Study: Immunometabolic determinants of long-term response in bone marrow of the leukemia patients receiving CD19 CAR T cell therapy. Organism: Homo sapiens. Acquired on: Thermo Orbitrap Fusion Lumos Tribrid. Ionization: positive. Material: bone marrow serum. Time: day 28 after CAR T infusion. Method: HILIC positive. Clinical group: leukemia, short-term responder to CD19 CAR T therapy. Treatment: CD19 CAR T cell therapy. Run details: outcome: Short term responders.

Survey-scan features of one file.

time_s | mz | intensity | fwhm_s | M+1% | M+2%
476 | 245.0485 | 9.7e5 | 5 | - | -
476 | 327.0516 | 8.6e5 | 5 | - | -
476 | 216.0220 | 6.8e5 | 5 | - | -
476 | 218.9876 | 4.1e5 | 3 | - | -
476 | 200.0683 | 4.0e5 | 4 | - | -
476 | 211.1052 | 2.8e5 | 5 | - | -
476 | 340.0356 | 1.7e5 | 5 | - | -
477 | 345.1995 | 4.6e5 | 4 | - | -
477 | 321.2131 | 3.8e5 | 2 | - | -
477 | 287.0592 | 3.6e5 | 3 | - | -
477 | 162.3980 | 2.7e5 | 5 | - | -
477 | 409.0549 | 1.9e5 | 3 | - | -
478 | 86.0600 | 5.5e5 | 5 | - | -
478 | 189.1233 | 4.4e5 | 5 | - | -
478 | 161.8290 | 4.0e5 | 3 | - | -
478 | 164.3527 | 3.0e5 | 3 | - | -
478 | 162.3953 | 2.7e5 | 4 | - | -
478 | 369.0618 | 2.5e5 | 3 | - | -
478 | 176.0294 | 1.2e6 | 5 | - | -
478 | 85.0284 | 4.5e5 | 4 | - | -
478 | 159.9182 | 3.2e5 | 3 | - | -
478 | 256.0144 | 2.0e5 | 6 | - | -
478 | 258.0324 | 1.9e5 | 5 | - | -
478 | 438.0811 | 1.9e5 | 3 | - | -
479 | 147.0764 | 5.1e5 | 4 | - | -
479 | 178.2875 | 3.8e5 | 5 | - | -
479 | 135.0222 | 2.6e5 | 6 | - | -
479 | 245.0743 | 2.3e5 | 2 | - | -
479 | 169.0583 | 1.8e5 | 4 | - | -
480 | 287.0705 | 8.9e5 | 4 | - | -
480 | 114.0661 | 5.9e5 | 3 | - | -
480 | 118.0862 | 5.8e5 | 7 | - | -
480 | 398.0999 | 3.0e5 | 3 | - | -
480 | 233.9994 | 1.8e5 | 5 | - | -
480 | 440.1218 | 2.2e5 | 3 | - | -
480 | 369.0733 | 1.9e5 | 4 | - | -
481 | 307.1103 | 1.6e6 | 3 | - | -
481 | 146.0924 | 1.5e6 | 4 | - | -
481 | 263.1463 | 1.3e6 | 3 | - | -
481 | 210.0849 | 1.3e6 | 4 | 6 | -
481 | 133.0736 | 9.7e5 | 4 | - | -
481 | 285.1283 | 8.5e5 | 2 | - | -
481 | 482.1435 | 3.4e5 | 2 | - | -
481 | 438.1796 | 3.1e5 | 2 | - | -
481 | 460.1618 | 2.9e5 | 3 | - | -
481 | 170.0326 | 2.2e5 | 3 | - | -
481 | 155.0558 | 2.0e5 | 3 | - | -
481 | 171.0764 | 1.8e5 | 5 | - | -
482 | 116.0706 | 4.5e5 | 5 | - | -
482 | 258.0439 | 4.4e5 | 4 | - | -
483 | 126.1365 | 1.8e6 | 11 | - | -
483 | 118.0862 | 5.6e5 | 8 | - | -
483 | 132.1019 | 2.6e5 | 64 | - | -
483 | 218.9877 | 2.5e5 | 4 | - | -
483 | 232.0671 | 2.1e5 | 5 | - | -
483 | 351.0015 | 2.3e5 | 8 | - | -
484 | 278.1388 | 4.0e5 | 30 | - | -
484 | 262.9817 | 3.5e5 | 9 | - | -
484 | 143.1179 | 3.1e5 | 26 | - | -
484 | 161.0921 | 2.6e5 | 5 | - | -
484 | 244.9541 | 2.0e5 | 7 | - | -
484 | 170.1004 | 1.7e5 | 8 | - | -
484 | 205.0560 | 1.6e5 | 5 | - | -
484 | 125.1073 | 1.0e6 | 11 | - | -
484 | 225.2075 | 8.4e5 | 29 | - | -
484 | 124.0869 | 6.8e5 | 16 | - | -
484 | 247.1667 | 6.0e5 | 64 | - | -
484 | 173.0785 | 5.6e5 | 19 | - | -
484 | 172.1332 | 5.0e5 | 4 | - | -
484 | 399.2507 | 3.8e5 | 50 | - | -
484 | 327.2508 | 2.9e5 | 18 | 15 | -
484 | 245.0996 | 1.8e5 | 18 | - | -
486 | 344.9847 | 1.7e5 | 9 | - | -
486 | 144.1019 | 1.2e6 | 4 | 7 | -
486 | 147.0764 | 3.6e5 | 6 | - | -
486 | 191.0403 | 3.3e5 | 5 | - | -
486 | 217.1548 | 1.9e5 | 4 | - | -
487 | 140.0019 | 6.4e5 | 29 | - | -
487 | 128.9535 | 5.4e5 | 7 | - | -
487 | 139.1230 | 3.0e5 | 11 | - | -
487 | 80.9478 | 2.3e5 | 8 | - | -
487 | 377.1664 | 2.1e5 | 46 | - | -
487 | 187.9988 | 1.7e5 | 9 | 18 | -
487 | 74.0964 | 1.1e6 | 19 | - | -
488 | 316.1756 | 1.9e5 | 8 | - | -
488 | 301.0749 | 1.8e5 | 4 | - | -
489 | 415.1543 | 2.2e5 | 3 | - | -
489 | 112.0757 | 2.5e5 | 7 | - | -
489 | 251.1367 | 2.4e5 | 12 | - | -
489 | 328.0356 | 1.7e5 | 8 | - | -
490 | 360.1120 | 6.4e5 | 3 | - | -
490 | 246.0326 | 3.2e5 | 8 | - | -
490 | 162.0250 | 2.8e5 | 3 | - | -
490 | 303.0654 | 1.8e5 | 3 | - | -
490 | 363.0284 | 1.6e5 | 6 | - | -
490 | 102.0549 | 1.4e6 | 3 | - | -
490 | 305.0698 | 1.2e6 | 6 | 9 | -
490 | 140.0431 | 5.6e5 | 4 | - | -
490 | 446.1099 | 2.3e5 | 5 | - | -
491 | 171.1128 | 9.5e5 | 4 | 8 | -
